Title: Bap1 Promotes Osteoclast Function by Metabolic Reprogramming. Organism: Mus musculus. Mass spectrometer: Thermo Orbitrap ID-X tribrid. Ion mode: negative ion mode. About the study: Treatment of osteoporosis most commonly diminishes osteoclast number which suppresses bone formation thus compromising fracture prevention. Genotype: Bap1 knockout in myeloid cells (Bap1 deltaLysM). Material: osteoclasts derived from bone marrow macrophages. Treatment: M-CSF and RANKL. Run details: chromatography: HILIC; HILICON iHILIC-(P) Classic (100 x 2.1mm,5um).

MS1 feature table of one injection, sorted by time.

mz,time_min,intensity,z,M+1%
424.830,12.03,1.4e4,-,-
91.040,12.03,1.3e4,-,-
140.940,12.03,1.3e4,-,-
236.919,12.03,1.2e4,-,-
358.857,12.03,1.1e4,-,-
274.887,12.03,1.1e4,-,-
318.864,12.03,1.1e4,-,-
238.859,12.03,9.4e3,-,-
278.852,12.03,8.4e3,-,-
464.766,12.03,8.4e3,-,-
488.779,12.03,8.4e3,-,-
344.823,12.03,8.0e3,-,-
200.903,12.03,7.6e3,-,-
440.805,12.03,7.5e3,-,-
162.954,12.03,7.2e3,-,-
358.799,12.03,7.1e3,-,-
100.989,12.03,5.3e3,-,-
300.872,12.03,5.2e3,-,-
504.759,12.03,5.0e3,-,-
546.770,12.03,4.9e3,-,-
74.968,12.03,4.3e3,-,-
548.742,12.03,4.2e3,-,-
269.880,12.03,3.7e3,-,-
222.903,12.03,3.6e3,-,-
466.763,12.03,3.4e3,-,-
480.738,12.03,3.3e3,-,-
292.828,12.03,3.0e3,-,-
322.841,12.03,2.4e3,-,-
154.915,12.06,1.6e4,-,-
320.844,12.06,7.5e3,-,-
344.824,12.06,5.1e3,-,-
116.978,12.06,4.1e3,-,-
290.861,12.06,4.0e3,-,-
182.910,12.06,3.9e3,-,-
360.854,12.06,3.9e3,-,-
258.927,12.06,3.3e3,-,-
320.862,12.06,2.5e3,-,-
95.986,12.09,2.3e4,-,-
160.947,12.09,2.1e4,-,-
160.946,12.09,5.3e3,-,-
294.915,12.12,2.8e3,-,-
127.897,12.12,2.3e3,-,-
160.954,12.15,4.9e3,-,-
234.895,12.15,4.1e3,-,-
160.955,12.15,2.6e3,-,-
396.825,12.15,1.7e3,-,-
116.964,12.15,1.6e3,-,-
121.041,12.18,1.4e4,-,-
99.007,12.21,3.4e4,-,-
212.913,12.24,3.1e4,-,-
134.047,12.24,1.5e4,-,-
94.993,12.24,6.6e3,-,-
302.890,12.24,5.0e3,-,-
124.007,12.24,2.9e3,-,-
123.902,12.28,1.5e4,-,-
214.911,12.28,2.2e3,-,-
94.992,12.31,6.7e3,-,-
134.047,12.34,1.8e4,-,-
96.977,12.34,4.7e3,-,-
130.041,12.34,2.0e3,-,-
133.052,12.34,1.6e3,-,-
83.025,12.37,3.2e4,-,-
128.035,12.37,2.5e4,-,-
88.040,12.37,2.2e4,-,-
96.970,12.37,1.2e4,-,-
115.051,12.37,1.2e4,-,-
91.030,12.41,1.2e4,-,-
158.036,12.41,1.2e3,-,-
94.993,12.44,1.1e4,-,-
78.959,12.44,3.8e3,-,-
149.047,12.44,1.9e3,-,-
446.824,12.44,1.6e3,-,-
380.851,12.44,1.5e3,-,-
135.045,12.47,1.1e4,-,-
126.905,12.47,8.0e3,-,-
130.087,12.50,1.9e4,-,-
116.934,12.50,2.3e3,-,-
174.952,12.50,1.7e3,-,-
173.497,12.53,4.3e3,-,-
96.046,12.53,1.3e3,-,-
89.044,12.53,1.2e3,-,-
83.025,12.57,3.6e4,-,-
91.040,12.57,2.0e4,-,-
121.041,12.57,1.8e4,-,-
96.970,12.57,1.4e4,-,-
155.002,12.57,1.3e4,-,-
94.993,12.57,1.1e4,-,-
88.004,12.57,7.3e3,-,-
97.041,12.60,9.4e3,-,-
334.896,12.60,2.2e3,-,-
194.869,12.60,1.7e3,-,-
158.047,12.60,1.5e3,-,-
137.024,12.63,2.5e3,-,-
364.877,12.63,1.8e3,-,-
340.916,12.63,1.7e3,-,-
156.950,12.63,1.5e3,-,-
302.903,12.63,1.3e3,-,-
93.001,12.66,2.4e4,-,-
91.030,12.66,1.3e4,-,-
116.929,12.66,1.2e4,-,-
105.936,12.66,8.5e3,-,-
126.905,12.66,7.6e3,-,-
214.833,12.66,1.7e3,-,-
93.009,12.70,3.5e4,-,-
141.021,12.70,3.9e3,-,-
232.925,12.70,1.6e3,-,-
378.831,12.70,1.4e3,-,-
123.902,12.73,1.5e4,-,-
93.019,12.73,3.7e3,-,-
133.052,12.73,2.0e3,-,-
432.840,12.73,1.9e3,-,-
83.025,12.76,4.0e4,-,-
98.025,12.76,3.0e4,-,-
115.051,12.76,1.4e4,-,-
113.036,12.76,9.5e3,-,-
324.885,12.76,2.1e3,-,-
146.966,12.76,1.3e3,-,-
128.035,12.79,3.0e4,-,-
112.052,12.79,2.2e4,-,-
121.041,12.79,2.0e4,-,-
116.072,12.79,1.2e4,1,6
135.045,12.79,1.2e4,-,-
116.928,12.79,1.1e4,-,-
111.020,12.79,8.0e3,-,-
94.030,12.79,4.9e3,-,-
151.061,12.79,3.5e3,-,-
78.959,12.79,3.1e3,-,-
298.906,12.79,2.0e3,-,-
172.063,12.79,1.7e3,-,-
154.942,12.79,1.5e3,-,-
155.002,12.82,1.4e4,-,-
100.040,12.82,7.5e3,-,-
109.041,12.82,7.2e3,-,-
96.977,12.82,5.9e3,-,-
114.936,12.82,4.5e3,-,-
138.031,12.82,2.8e3,-,-
238.892,12.82,2.5e3,-,-
159.031,12.82,1.6e3,-,-
145.087,12.82,1.3e3,-,-
67.030,12.82,1.3e3,-,-
91.030,12.86,1.4e4,1,6
239.140,12.86,1.9e3,-,-
130.931,12.86,1.3e3,-,-
89.024,12.89,3.8e4,-,-
147.030,12.89,2.2e3,-,-
196.867,12.89,1.4e3,-,-
134.047,12.92,1.9e4,-,-
166.054,12.92,1.2e4,-,-
172.063,12.92,2.1e3,-,-
157.052,12.92,2.0e3,-,-
154.062,12.92,1.4e3,-,-
88.004,12.95,8.0e3,-,-
114.936,12.95,4.0e3,-,-
74.025,12.98,2.1e4,-,-
150.989,12.98,1.3e3,-,-
111.020,13.02,7.7e3,-,-
173.497,13.02,4.6e3,-,-
134.047,13.05,1.6e4,-,-
96.970,13.05,1.3e4,-,-
127.015,13.05,9.2e3,-,-
212.835,13.05,2.2e3,-,-
614.813,13.05,1.4e3,-,-
135.045,13.08,1.1e4,-,-
97.041,13.08,9.0e3,-,-
92.025,13.08,5.8e3,-,-
78.959,13.08,3.3e3,-,-
147.030,13.08,2.1e3,-,-
548.867,13.08,1.5e3,-,-
130.087,13.11,2.0e4,-,-
174.962,13.11,1.9e3,-,-
248.973,13.11,1.5e3,-,-
91.040,13.15,1.9e4,-,-
96.977,13.15,4.9e3,-,-
154.026,13.15,1.2e3,-,-
96.970,13.18,1.4e4,-,-
78.959,13.18,3.3e3,-,-
146.046,13.18,1.4e3,-,-
112.986,13.21,3.9e4,-,-
100.986,13.21,3.8e4,-,-
88.004,13.21,8.4e3,-,-
82.030,13.21,6.9e3,-,-
205.160,13.21,2.4e3,-,-
156.950,13.21,1.8e3,-,-
116.928,13.24,1.5e4,-,-
116.035,13.24,1.3e4,-,-
194.906,13.24,1.3e4,-,-
130.051,13.24,7.3e3,-,-
410.858,13.24,1.8e3,-,-
498.870,13.24,1.2e3,-,-
94.998,13.24,1.2e3,-,-
93.009,13.27,3.5e4,-,-
159.066,13.27,2.3e3,-,-
94.983,13.27,1.4e3,-,-
150.989,13.31,1.2e3,-,-
179.054,13.34,1.4e3,-,-
103.999,13.34,1.3e3,-,-
112.052,13.37,2.3e4,-,-
75.009,13.37,2.3e4,-,-
121.041,13.37,1.9e4,-,-
87.009,13.37,1.7e4,-,-
